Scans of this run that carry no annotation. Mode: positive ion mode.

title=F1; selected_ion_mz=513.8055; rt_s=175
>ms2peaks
(89.0556, 271)
(119.0827, 73)
(133.0852, 100)
(133.0991, 127)
(144.0760, 85)
(151.1095, 136)
(163.0587, 85)
(177.1091, 194)
(188.0995, 111)
(191.1423, 359)
(193.1591, 123)
(209.1537, 999)
(210.1101, 117)
(210.1601, 111)
(219.1037, 81)
(221.1488, 111)
(225.1433, 102)
(230.0937, 83)
(232.1267, 104)
(233.0795, 538)
(234.0824, 131)
(283.0307, 248)
(300.9865, 384)
(302.9922, 92)
(303.1196, 177)
(305.0894, 75)
(305.1322, 156)
(307.1183, 140)
(307.1515, 280)
(357.1224, 81)
(372.2074, 98)
(406.6942, 92)
(469.2471, 77)
(470.1000, 81)
(505.3143, 96)
(512.2601, 77)
//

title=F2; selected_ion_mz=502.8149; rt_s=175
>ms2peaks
(89.0565, 89)
(124.0781, 118)
(133.0797, 178)
(144.0762, 145)
(149.0574, 126)
(160.9890, 73)
(166.0936, 176)
(177.1105, 263)
(178.9966, 93)
(199.1224, 108)
(209.0755, 79)
(210.1192, 110)
(211.1069, 135)
(215.0221, 122)
(230.0822, 81)
(232.1248, 124)
(233.0798, 330)
(249.0447, 77)
(267.0552, 278)
(285.0683, 164)
(291.1190, 559)
(293.1037, 106)
(293.1374, 193)
(295.0476, 999)
(295.1185, 131)
(295.1573, 108)
(296.0502, 114)
(311.0865, 83)
(313.0585, 775)
(313.3117, 151)
(314.0699, 95)
(436.9669, 75)
(459.1505, 131)
(470.1075, 85)
(501.2031, 77)
(501.2406, 87)
//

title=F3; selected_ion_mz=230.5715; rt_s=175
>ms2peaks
(100.9880, 23)
(105.0299, 999)
(106.0333, 104)
(145.0149, 63)
(149.0592, 180)
(150.0608, 137)
(160.9900, 219)
(161.9931, 20)
(163.0247, 103)
(179.0002, 251)
(179.9993, 22)
(181.0407, 47)
(197.0109, 399)
(198.0175, 28)
(207.0526, 205)
(215.0221, 284)
(225.0648, 186)
//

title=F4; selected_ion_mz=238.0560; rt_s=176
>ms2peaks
(77.0263, 37)
(81.0324, 76)
(83.0467, 54)
(105.0305, 999)
(106.0153, 31)
(111.1114, 30)
(117.9664, 31)
(119.0849, 54)
(146.9741, 27)
(147.1191, 29)
(148.1218, 41)
(149.0209, 27)
(149.0580, 411)
(151.0590, 37)
(163.0728, 69)
(163.1097, 33)
(164.0746, 29)
(169.0520, 35)
(177.0487, 27)
(179.1091, 30)
(182.9162, 27)
(182.9744, 83)
(193.9640, 33)
(195.9456, 29)
(196.9533, 76)
(198.9745, 30)
(199.9652, 50)
(200.9844, 75)
(204.9658, 38)
(212.9831, 144)
(214.9658, 34)
(219.0752, 30)
(219.1070, 33)
(225.0035, 37)
(230.9932, 43)
(236.0940, 33)
//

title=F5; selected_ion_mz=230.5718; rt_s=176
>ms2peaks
(100.9864, 26)
(105.0299, 999)
(106.0260, 21)
(145.0146, 124)
(149.0585, 166)
(150.0621, 107)
(160.9899, 191)
(161.9884, 29)
(163.0250, 131)
(178.9996, 337)
(181.0381, 129)
(183.9992, 21)
(197.0103, 374)
(207.0527, 206)
(211.0975, 28)
(215.0229, 449)
(216.0240, 43)
(223.0343, 23)
(225.0642, 155)
//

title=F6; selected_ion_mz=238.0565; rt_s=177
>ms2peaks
(93.0659, 75)
(105.0308, 999)
(106.0334, 107)
(109.1032, 110)
(119.0783, 61)
(121.0602, 70)
(124.0772, 84)
(125.0528, 93)
(126.9755, 58)
(143.0817, 58)
(145.0992, 61)
(149.0551, 494)
(150.0634, 58)
(151.1105, 58)
(159.1148, 136)
(160.9872, 73)
(161.0953, 61)
(163.0723, 253)
(168.9952, 81)
(175.1015, 61)
(181.0529, 131)
(193.1170, 61)
(194.9777, 90)
(196.9512, 107)
(200.9788, 78)
(201.9828, 64)
(203.1254, 67)
(208.9520, 73)
(211.0954, 134)
(212.9843, 328)
(217.0743, 67)
(220.9846, 61)
(221.1167, 267)
(227.0037, 64)
(228.9289, 75)
(230.1232, 93)
//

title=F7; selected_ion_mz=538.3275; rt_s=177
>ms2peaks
(89.0559, 853)
(93.0663, 213)
(102.0651, 166)
(102.0781, 170)
(124.0763, 332)
(133.0849, 999)
(135.0827, 122)
(153.0783, 154)
(155.0976, 731)
(161.1498, 138)
(175.1455, 154)
(177.1098, 549)
(181.1140, 134)
(188.1053, 209)
(221.1357, 201)
(230.0716, 340)
(235.0856, 138)
(243.1467, 130)
(249.1345, 182)
(251.1616, 122)
(313.0984, 126)
(325.1559, 340)
(326.1620, 221)
(387.0124, 146)
(427.2255, 166)
(433.6631, 134)
(447.1621, 126)
(461.2227, 166)
(511.8307, 126)
(512.2017, 134)
(516.2716, 126)
(535.2538, 146)
(535.2871, 197)
(535.7914, 296)
(536.2772, 162)
(536.3142, 261)
//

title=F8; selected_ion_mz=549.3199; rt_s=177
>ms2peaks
(89.0552, 41)
(125.0579, 24)
(133.0815, 124)
(166.0918, 21)
(167.0697, 28)
(177.1119, 51)
(188.1053, 22)
(221.1361, 20)
(233.0778, 186)
(234.0805, 28)
(235.0841, 29)
(239.1145, 27)
(254.1486, 28)
(336.1863, 26)
(337.1069, 999)
(337.1592, 51)
(337.1941, 42)
(338.1101, 180)
(339.1207, 45)
(391.1999, 24)
(547.2450, 22)
//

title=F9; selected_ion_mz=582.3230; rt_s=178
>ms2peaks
(89.0538, 43)
(95.0497, 10)
(133.0840, 35)
(134.0874, 11)
(144.0717, 17)
(166.0850, 14)
(177.1105, 21)
(188.1047, 29)
(191.0913, 11)
(210.1197, 14)
(233.0790, 10)
(241.1402, 14)
(253.0722, 10)
(298.1667, 21)
(312.1925, 19)
(337.1621, 13)
(337.2019, 16)
(351.1754, 12)
(352.1856, 11)
(353.1809, 10)
(365.1447, 10)
(421.1573, 16)
(471.7947, 10)
(476.1563, 11)
(476.6530, 11)
(545.3118, 14)
(558.0076, 14)
(571.3309, 32)
(571.5295, 11)
(571.8349, 20)
(579.3121, 67)
(579.8172, 54)
(579.8577, 34)
(580.3455, 49)
(582.3240, 999)
//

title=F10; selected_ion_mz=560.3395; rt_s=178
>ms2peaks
(87.0409, 139)
(89.0554, 999)
(115.0704, 97)
(117.0874, 106)
(124.0791, 137)
(131.0667, 82)
(133.0849, 977)
(134.0875, 97)
(146.0922, 312)
(149.0599, 148)
(155.0990, 232)
(168.1053, 108)
(175.0988, 148)
(177.1098, 906)
(178.1076, 108)
(199.1237, 422)
(221.1359, 637)
(222.1444, 104)
(235.0986, 168)
(243.1526, 186)
(265.1608, 230)
(323.1794, 93)
(337.1063, 263)
(349.1638, 137)
(349.1915, 148)
(351.1792, 491)
(351.2082, 263)
(352.1961, 113)
(353.1938, 144)
(355.0307, 86)
(365.1404, 130)
(397.1901, 93)
(427.1790, 97)
(501.3136, 84)
(549.3321, 91)
(558.3049, 119)
//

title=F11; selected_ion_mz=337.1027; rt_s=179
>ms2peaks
(85.0260, 9)
(143.1095, 12)
(151.0701, 13)
(163.0616, 11)
(169.0506, 10)
(195.1003, 14)
(197.0140, 12)
(207.1331, 10)
(215.0244, 10)
(215.0546, 10)
(219.1190, 9)
(230.0761, 21)
(231.0331, 11)
(235.0935, 12)
(241.9797, 10)
(253.0938, 11)
(259.0895, 11)
(278.1504, 12)
(279.8237, 20)
(280.1098, 17)
(284.1302, 14)
(295.0519, 15)
(301.0794, 15)
(319.1828, 18)
(321.2055, 15)
(322.0514, 10)
(324.1121, 12)
(333.2301, 10)
(335.1828, 472)
(337.1061, 999)
//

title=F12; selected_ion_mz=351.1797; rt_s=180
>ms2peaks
(98.0569, 32)
(123.0751, 34)
(125.0593, 43)
(133.0789, 46)
(133.0981, 29)
(135.1158, 31)
(147.1183, 31)
(149.0596, 36)
(151.0667, 28)
(159.0624, 31)
(163.1135, 53)
(167.0902, 36)
(179.1012, 36)
(183.1012, 29)
(189.1411, 45)
(200.1507, 31)
(211.0884, 40)
(235.0948, 591)
(236.0965, 30)
(239.1035, 28)
(255.1410, 32)
(277.1040, 94)
(280.0389, 41)
(290.1298, 37)
(293.1375, 207)
(294.1461, 84)
(295.1559, 57)
(297.1808, 48)
(303.1140, 29)
(309.1216, 30)
(333.2015, 47)
(334.2088, 32)
(344.9994, 29)
(349.1686, 189)
(349.1950, 292)
(351.1803, 999)
//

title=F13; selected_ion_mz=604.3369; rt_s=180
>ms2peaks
(80.0512, 40)
(89.0549, 321)
(124.0751, 55)
(133.0832, 238)
(146.0916, 57)
(149.0876, 43)
(155.0974, 110)
(177.1113, 280)
(178.1117, 61)
(186.1167, 62)
(199.1285, 113)
(221.1396, 89)
(233.0755, 45)
(265.1728, 58)
(267.1318, 36)
(267.1614, 45)
(277.1239, 41)
(287.1792, 51)
(335.1855, 41)
(337.1046, 62)
(341.1860, 38)
(351.1774, 93)
(351.2044, 48)
(363.1743, 37)
(365.1276, 54)
(393.1822, 45)
(433.0683, 39)
(461.2828, 37)
(575.3748, 40)
(585.1233, 37)
(593.3474, 45)
(601.3329, 47)
(601.8326, 41)
(602.3300, 39)
(602.3603, 45)
(604.3351, 999)
//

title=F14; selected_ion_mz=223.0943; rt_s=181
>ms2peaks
(87.0594, 58)
(105.0696, 83)
(109.0630, 44)
(123.0857, 60)
(123.1152, 37)
(133.0999, 49)
(156.0478, 72)
(161.0936, 46)
(163.0176, 51)
(163.1081, 49)
(165.0918, 83)
(167.0019, 51)
(167.0451, 60)
(167.0685, 44)
(179.0776, 72)
(192.0904, 72)
(201.9875, 39)
(205.1349, 65)
(207.0293, 49)
(216.9704, 42)
(223.0959, 999)
//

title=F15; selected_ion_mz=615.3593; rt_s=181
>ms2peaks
(89.0553, 999)
(133.0830, 804)
(144.0757, 507)
(167.0719, 351)
(209.0811, 359)
(213.1259, 328)
(219.1357, 406)
(221.1341, 273)
(232.1328, 453)
(274.9314, 289)
(277.1030, 421)
(283.0546, 273)
(283.1761, 944)
(287.1475, 312)
(291.1012, 265)
(305.1410, 726)
(307.1680, 859)
(317.1071, 265)
(333.1630, 289)
(351.2136, 336)
(353.2252, 336)
(359.2157, 265)
(373.1261, 265)
(405.1864, 421)
(407.2047, 351)
(409.2193, 289)
(440.1602, 273)
(445.2810, 289)
(499.1792, 289)
(585.2948, 265)
(594.3749, 492)
(612.3336, 531)
(613.2255, 562)
(613.2745, 632)
(613.3530, 749)
(615.3619, 312)
//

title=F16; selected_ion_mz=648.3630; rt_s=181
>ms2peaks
(81.0292, 41)
(89.0555, 49)
(133.0617, 43)
(133.0827, 99)
(135.0846, 32)
(143.0645, 36)
(153.1016, 31)
(175.1116, 45)
(177.1114, 118)
(211.1562, 31)
(221.1308, 48)
(229.1386, 32)
(235.1029, 36)
(237.1475, 32)
(277.1042, 49)
(305.1343, 94)
(320.1964, 38)
(335.1878, 106)
(337.1041, 316)
(338.1074, 65)
(349.1951, 31)
(363.1747, 44)
(366.2491, 32)
(366.7200, 36)
(367.2030, 40)
(381.2253, 34)
(391.2054, 32)
(437.2498, 37)
(443.1951, 37)
(518.3043, 32)
(537.6603, 36)
(573.3419, 36)
(645.8583, 77)
(646.2119, 32)
(646.3979, 40)
(648.3636, 999)
//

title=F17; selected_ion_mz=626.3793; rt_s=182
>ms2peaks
(89.0584, 49)
(133.0830, 59)
(134.0870, 21)
(221.1401, 23)
(291.9393, 29)
(309.1675, 25)
(475.9879, 21)
(541.0093, 47)
(622.0298, 79)
(623.0304, 999)
(623.1306, 21)
(623.3372, 27)
(624.0298, 331)
//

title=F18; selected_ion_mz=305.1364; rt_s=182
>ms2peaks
(97.0605, 23)
(99.0437, 22)
(135.1144, 22)
(147.0358, 27)
(147.0715, 39)
(147.1142, 23)
(150.0952, 29)
(161.0958, 30)
(175.0746, 26)
(179.0620, 23)
(188.1145, 22)
(189.1566, 27)
(191.1313, 25)
(193.0835, 27)
(197.0459, 33)
(206.0846, 24)
(207.1277, 24)
(213.1756, 27)
(219.0853, 34)
(221.1043, 22)
(229.0895, 22)
(230.1113, 35)
(234.1017, 33)
(251.1048, 22)
(251.2028, 23)
(259.1737, 24)
(266.1030, 27)
(269.1370, 23)
(269.1780, 24)
(270.0972, 22)
(280.1538, 26)
(285.0682, 24)
(289.1812, 25)
(298.1461, 23)
(303.1161, 67)
(305.1350, 999)
//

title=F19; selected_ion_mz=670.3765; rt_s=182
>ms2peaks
(133.0806, 27)
(144.0764, 72)
(151.0724, 50)
(159.1177, 40)
(161.0548, 25)
(166.0949, 33)
(169.0845, 45)
(177.1100, 35)
(181.0481, 67)
(193.1213, 59)
(236.1601, 30)
(265.1617, 51)
(273.1535, 34)
(310.0210, 26)
(325.1598, 64)
(338.1066, 34)
(350.2158, 32)
(355.1143, 38)
(357.1913, 33)
(365.2448, 31)
(375.1769, 28)
(379.1688, 38)
(385.1681, 26)
(391.2271, 28)
(407.2040, 50)
(448.9992, 31)
(459.1469, 29)
(518.3207, 36)
(553.2222, 28)
(599.6104, 42)
(601.3842, 26)
(667.3647, 100)
(667.8584, 69)
(667.8967, 97)
(668.4072, 29)
(670.3761, 999)
//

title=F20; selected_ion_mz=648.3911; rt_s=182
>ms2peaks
(89.0569, 104)
(90.0625, 114)
(123.0470, 79)
(124.0764, 167)
(133.0831, 364)
(133.1030, 83)
(150.0838, 81)
(168.1082, 79)
(177.1106, 246)
(223.1351, 137)
(263.1244, 88)
(276.1562, 107)
(306.1350, 111)
(307.1522, 95)
(316.1282, 118)
(319.2092, 90)
(332.1893, 90)
(337.1050, 999)
(337.2080, 123)
(338.1037, 134)
(339.1081, 107)
(351.2076, 81)
(352.2161, 146)
(353.2054, 81)
(366.2504, 88)
(369.1799, 104)
(377.1696, 79)
(380.1520, 97)
(396.9884, 79)
(413.1425, 83)
(448.1465, 79)
(519.4880, 100)
(561.8173, 86)
(602.8502, 83)
(630.3790, 90)
(646.3891, 88)
//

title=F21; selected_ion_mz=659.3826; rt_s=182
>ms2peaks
(89.0542, 165)
(133.0817, 277)
(153.0903, 102)
(155.1007, 117)
(163.1009, 83)
(166.0887, 311)
(175.1108, 134)
(177.0980, 90)
(181.0457, 999)
(182.0510, 224)
(199.0584, 90)
(221.1347, 87)
(249.1180, 92)
(252.1716, 83)
(281.1628, 160)
(299.1668, 141)
(316.1188, 207)
(321.1668, 87)
(325.0909, 117)
(343.1060, 355)
(344.1054, 87)
(345.1091, 92)
(345.6509, 90)
(349.1657, 219)
(363.1840, 117)
(365.1435, 185)
(365.2246, 168)
(367.1984, 182)
(413.2534, 83)
(415.9793, 109)
(425.2264, 119)
(493.7356, 95)
(606.0894, 87)
(630.8910, 85)
(655.8368, 126)
(656.3532, 340)
//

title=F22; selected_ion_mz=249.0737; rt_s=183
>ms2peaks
(124.9878, 187)
(129.0500, 999)
(145.0955, 215)
(147.0757, 252)
(149.0960, 224)
(155.1178, 187)
(159.1234, 243)
(160.0644, 290)
(165.0761, 187)
(167.0801, 177)
(169.0683, 374)
(179.0861, 243)
(180.0732, 252)
(188.0662, 233)
(189.0409, 168)
(199.0796, 233)
(200.0349, 318)
(205.0855, 168)
(215.0203, 187)
(216.0806, 383)
(227.0979, 243)
(227.9893, 243)
(233.1453, 280)
//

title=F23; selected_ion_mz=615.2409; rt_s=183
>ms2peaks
(83.0487, 48)
(101.0554, 48)
(131.0653, 45)
(133.1019, 63)
(135.1150, 51)
(148.0698, 54)
(180.1047, 65)
(181.0515, 77)
(184.0239, 41)
(209.0818, 81)
(217.1162, 43)
(265.0811, 63)
(268.1697, 52)
(282.1658, 45)
(305.1369, 58)
(320.1064, 66)
(335.1562, 75)
(337.1028, 103)
(361.2220, 58)
(384.6731, 46)
(389.1141, 46)
(403.2307, 46)
(407.1697, 45)
(417.1484, 77)
(443.3453, 69)
(444.6597, 51)
(509.0168, 43)
(515.1770, 86)
(547.2173, 65)
(562.1198, 49)
(564.6293, 45)
(611.7854, 46)
(612.3438, 72)
(613.2404, 91)
(613.3466, 75)
(615.2411, 999)
//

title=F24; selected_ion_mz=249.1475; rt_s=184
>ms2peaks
(111.0395, 17)
(132.0908, 30)
(137.0949, 14)
(146.0604, 19)
(149.1274, 24)
(151.0610, 23)
(158.9745, 24)
(165.0650, 42)
(165.1240, 20)
(186.0686, 24)
(188.0568, 17)
(189.1282, 21)
(190.1469, 28)
(191.1031, 62)
(193.0824, 19)
(201.0027, 20)
(211.1163, 15)
(213.0746, 19)
(227.1093, 29)
(231.0752, 19)
(233.1183, 14)
(236.0764, 19)
(237.0888, 19)
(239.1123, 22)
(249.1458, 999)
//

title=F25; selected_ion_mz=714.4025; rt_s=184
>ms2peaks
(81.0289, 76)
(105.0700, 85)
(135.0775, 85)
(169.1007, 65)
(177.1111, 83)
(183.0686, 74)
(195.1021, 92)
(195.1398, 74)
(201.1236, 79)
(263.1607, 102)
(274.1635, 65)
(307.1806, 86)
(341.2115, 99)
(343.1869, 72)
(353.1773, 79)
(360.2264, 63)
(371.1087, 69)
(379.2186, 67)
(386.7416, 72)
(403.1775, 65)
(423.2108, 77)
(430.2563, 69)
(480.2739, 76)
(485.2502, 69)
(555.3416, 69)
(561.6608, 65)
(609.9184, 70)
(617.7439, 92)
(667.7001, 69)
(693.0908, 79)
(703.4127, 81)
(711.9218, 67)
(712.3609, 72)
(712.4098, 93)
(712.4362, 93)
(714.4012, 999)
//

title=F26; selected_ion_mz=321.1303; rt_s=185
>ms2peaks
(81.0311, 28)
(109.0214, 35)
(109.0569, 23)
(121.0984, 21)
(135.0726, 21)
(159.0720, 30)
(173.0567, 20)
(178.9973, 25)
(199.1107, 23)
(203.1010, 27)
(205.0730, 27)
(209.0366, 18)
(209.1494, 17)
(225.0891, 21)
(227.0329, 20)
(228.1035, 21)
(233.1516, 19)
(234.0939, 26)
(234.1181, 43)
(241.1166, 18)
(243.1274, 29)
(243.1832, 27)
(247.1722, 20)
(253.1380, 27)
(261.0991, 23)
(263.1432, 19)
(283.2088, 22)
(285.1851, 18)
(289.1371, 19)
(301.1410, 23)
(303.1454, 20)
(304.2019, 26)
(313.0771, 23)
(319.1140, 176)
(319.1504, 89)
(321.1306, 999)
//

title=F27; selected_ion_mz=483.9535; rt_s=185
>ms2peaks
(80.0488, 258)
(89.0574, 275)
(123.0529, 258)
(131.0693, 266)
(133.0850, 982)
(149.0912, 291)
(166.0862, 450)
(175.1071, 266)
(177.0165, 258)
(177.1092, 624)
(183.9842, 275)
(188.1051, 999)
(199.1226, 275)
(217.0864, 266)
(232.1264, 325)
(233.0950, 300)
(258.1484, 275)
(275.0899, 291)
(277.1406, 458)
(281.1297, 325)
(314.1922, 300)
(318.2180, 275)
(348.7078, 275)
(382.1861, 291)
(407.1764, 450)
(416.2859, 441)
(429.1213, 283)
(435.2371, 283)
(437.2237, 283)
(441.1575, 749)
(481.1925, 416)
(481.2463, 982)
(481.2773, 708)
(481.3116, 358)
(482.2389, 849)
(482.2792, 932)
//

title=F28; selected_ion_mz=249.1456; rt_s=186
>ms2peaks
(99.0721, 68)
(121.0508, 32)
(123.0773, 26)
(145.9594, 25)
(147.0454, 40)
(152.0352, 40)
(163.1144, 32)
(178.0503, 29)
(180.1500, 56)
(189.0721, 40)
(197.0128, 30)
(208.1323, 30)
(231.1355, 32)
(235.1149, 50)
(239.0896, 43)
(247.1197, 25)
(249.1462, 999)
//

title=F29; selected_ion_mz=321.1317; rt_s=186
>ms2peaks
(85.0618, 41)
(127.0337, 65)
(130.9452, 53)
(143.0659, 41)
(153.0900, 47)
(175.0728, 49)
(175.1108, 49)
(176.0719, 47)
(179.0592, 67)
(180.0151, 77)
(195.1041, 51)
(199.0788, 77)
(201.0949, 61)
(205.1088, 41)
(209.1010, 57)
(217.1267, 83)
(219.0010, 67)
(219.0807, 53)
(223.1140, 71)
(231.1379, 47)
(233.0782, 118)
(239.1566, 57)
(240.0028, 79)
(243.0470, 43)
(243.1155, 45)
(243.1472, 53)
(244.0827, 53)
(249.1307, 49)
(260.1023, 43)
(271.1386, 51)
(277.1509, 63)
(302.0881, 45)
(319.1091, 73)
(319.1492, 181)
(319.1830, 53)
(321.1311, 999)
//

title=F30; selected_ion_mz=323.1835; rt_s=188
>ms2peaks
(113.0911, 36)
(123.0756, 37)
(127.0776, 34)
(147.0681, 39)
(155.0912, 42)
(163.0717, 42)
(175.0722, 40)
(178.0474, 39)
(187.1131, 34)
(189.0768, 48)
(191.0352, 40)
(193.1227, 40)
(197.0074, 34)
(202.0548, 37)
(217.0974, 42)
(223.1207, 34)
(224.0869, 42)
(229.1006, 45)
(247.0610, 49)
(249.1418, 105)
(254.0395, 34)
(259.0890, 103)
(263.1573, 40)
(264.0355, 46)
(265.1022, 43)
(266.1737, 42)
(268.0930, 39)
(281.0984, 43)
(299.0599, 36)
(300.0909, 55)
(305.1609, 49)
(306.1764, 39)
(308.1852, 42)
(321.1219, 43)
(321.1745, 211)
(323.1841, 999)
//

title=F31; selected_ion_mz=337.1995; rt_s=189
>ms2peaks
(85.0250, 14)
(118.0651, 14)
(133.1085, 16)
(148.9454, 12)
(167.1073, 39)
(169.0919, 14)
(170.0550, 15)
(175.0695, 18)
(179.1252, 13)
(191.1022, 16)
(191.1346, 12)
(193.1208, 14)
(195.1209, 12)
(197.0122, 16)
(202.1541, 13)
(204.1088, 12)
(210.1509, 18)
(211.0578, 12)
(215.0245, 20)
(222.0891, 17)
(227.1617, 12)
(230.1502, 17)
(232.1038, 13)
(234.0891, 15)
(259.1062, 15)
(264.1187, 14)
(276.1944, 16)
(279.1223, 12)
(289.0954, 14)
(319.1413, 16)
(320.1830, 19)
(321.1764, 13)
(322.1202, 12)
(335.1851, 305)
(337.2005, 999)
//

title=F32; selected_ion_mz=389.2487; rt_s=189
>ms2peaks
(97.0599, 29)
(99.0399, 54)
(111.0409, 23)
(113.0548, 25)
(125.0574, 36)
(135.0416, 51)
(157.1283, 28)
(163.0781, 28)
(181.1251, 28)
(183.0999, 26)
(185.0782, 32)
(195.0918, 28)
(213.0795, 38)
(218.0724, 28)
(233.0781, 24)
(235.0907, 24)
(247.0706, 24)
(249.1882, 24)
(251.1301, 29)
(253.0976, 29)
(279.0139, 43)
(299.1077, 27)
(303.1122, 24)
(308.1249, 35)
(317.1306, 27)
(317.1536, 26)
(329.6729, 39)
(335.2504, 47)
(337.1018, 41)
(352.1282, 32)
(352.2712, 27)
(358.1180, 26)
(359.1609, 27)
(366.9940, 33)
(367.1194, 27)
(389.2505, 999)
//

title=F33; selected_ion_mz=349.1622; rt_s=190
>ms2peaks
(97.0628, 12)
(99.0411, 13)
(125.0974, 13)
(143.0944, 14)
(149.0580, 16)
(153.0893, 16)
(159.1021, 20)
(162.0790, 10)
(164.0605, 9)
(167.0742, 15)
(171.1161, 11)
(177.0892, 12)
(181.0825, 10)
(193.0891, 11)
(205.1090, 9)
(207.0966, 20)
(216.1407, 10)
(221.1008, 9)
(227.1257, 9)
(243.0494, 11)
(255.1436, 11)
(265.1456, 9)
(272.1528, 10)
(285.9812, 13)
(302.9030, 9)
(304.1540, 9)
(308.1612, 14)
(310.1731, 12)
(312.2605, 10)
(333.2271, 13)
(339.1183, 10)
(339.1866, 9)
(347.1065, 20)
(347.1490, 75)
(347.1812, 66)
(349.1636, 999)
//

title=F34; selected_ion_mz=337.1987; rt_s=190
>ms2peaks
(125.0138, 13)
(126.0603, 11)
(127.1106, 17)
(128.0776, 24)
(139.1122, 14)
(151.0681, 10)
(153.0861, 19)
(160.0854, 15)
(168.1135, 14)
(173.1340, 11)
(179.0028, 15)
(181.0138, 10)
(183.0333, 17)
(209.1154, 12)
(230.0792, 12)
(234.1160, 17)
(242.1113, 15)
(245.1147, 11)
(256.1389, 14)
(257.1146, 11)
(264.1516, 14)
(277.1740, 16)
(279.1932, 13)
(281.1351, 12)
(285.0616, 11)
(291.0461, 17)
(291.1310, 11)
(291.1575, 17)
(295.0425, 12)
(306.1697, 13)
(313.1873, 12)
(320.1945, 11)
(331.1727, 14)
(335.1818, 145)
(335.2206, 34)
(337.1980, 999)
//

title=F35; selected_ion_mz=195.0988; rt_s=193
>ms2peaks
(107.0783, 51)
(109.1020, 39)
(111.0736, 35)
(113.9585, 28)
(133.0515, 35)
(133.0621, 42)
(134.0083, 44)
(135.0368, 40)
(147.0620, 42)
(151.1096, 39)
(159.1179, 40)
(161.0100, 39)
(177.1304, 67)
(182.0901, 35)
(195.1000, 999)
//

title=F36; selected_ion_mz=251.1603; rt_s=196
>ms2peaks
(97.0219, 64)
(112.0333, 47)
(124.0212, 49)
(127.0340, 47)
(132.9939, 36)
(134.1044, 47)
(151.1138, 62)
(155.1040, 58)
(163.0724, 103)
(166.0549, 75)
(166.0922, 34)
(175.0831, 81)
(178.0793, 60)
(205.1662, 41)
(208.1061, 62)
(217.1577, 36)
(239.0555, 66)
(241.1070, 49)
(249.1449, 36)
(251.1627, 999)
//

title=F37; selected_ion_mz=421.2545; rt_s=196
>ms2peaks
(81.0622, 60)
(99.0057, 65)
(101.0547, 60)
(139.0376, 63)
(148.0494, 83)
(149.1324, 70)
(165.0340, 63)
(167.0672, 83)
(181.9920, 78)
(185.0789, 68)
(195.0965, 76)
(200.0349, 89)
(218.1160, 91)
(223.1039, 68)
(226.0850, 86)
(234.1028, 65)
(237.1438, 68)
(265.0830, 81)
(293.0930, 70)
(296.0999, 94)
(305.1473, 65)
(311.2303, 65)
(315.6581, 78)
(332.1502, 78)
(336.1957, 63)
(357.1280, 70)
(363.1591, 89)
(374.0990, 70)
(377.2094, 104)
(384.2448, 73)
(393.2842, 73)
(405.0596, 68)
(405.2682, 102)
(419.1819, 300)
(419.2418, 858)
(421.2583, 999)
//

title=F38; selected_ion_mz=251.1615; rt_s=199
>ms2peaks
(95.0803, 80)
(105.0328, 93)
(125.0977, 63)
(129.0873, 53)
(147.0415, 65)
(155.0939, 60)
(175.1444, 48)
(178.0672, 68)
(194.1022, 40)
(205.1246, 80)
(213.0939, 75)
(217.1562, 70)
(219.0551, 60)
(219.0797, 85)
(225.1511, 53)
(233.1257, 113)
(238.0946, 80)
(249.0693, 55)
(251.1602, 999)
//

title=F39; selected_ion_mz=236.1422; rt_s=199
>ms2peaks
(86.0526, 67)
(99.0777, 89)
(105.0297, 311)
(119.0819, 76)
(133.0592, 63)
(136.0491, 54)
(137.0975, 73)
(142.1197, 184)
(149.0071, 57)
(151.0407, 60)
(163.0743, 999)
(179.0667, 89)
(211.9312, 70)
(212.9525, 60)
(213.9191, 89)
(220.1370, 98)
(236.1400, 380)
//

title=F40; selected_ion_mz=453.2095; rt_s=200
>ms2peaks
(101.0555, 57)
(125.0567, 44)
(207.0837, 63)
(209.0817, 71)
(211.1656, 42)
(229.1104, 47)
(229.1638, 50)
(241.0872, 44)
(245.1433, 48)
(252.1297, 57)
(256.1304, 44)
(274.1033, 44)
(278.0814, 42)
(285.9492, 51)
(291.1683, 48)
(303.1368, 59)
(316.1569, 44)
(319.1612, 44)
(335.1852, 324)
(336.1822, 65)
(351.1666, 51)
(375.1693, 42)
(377.1974, 83)
(389.0881, 44)
(391.2144, 51)
(393.2234, 170)
(394.2319, 71)
(415.2562, 50)
(424.2113, 47)
(433.2458, 69)
(435.6754, 54)
(437.2985, 50)
(450.2304, 45)
(450.2757, 59)
(451.2671, 999)
(453.2085, 469)
//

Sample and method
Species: Homo sapiens
Mass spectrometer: maXis
Clinical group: healthy
Material: skin
Data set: DrugMetabolism
Keywords: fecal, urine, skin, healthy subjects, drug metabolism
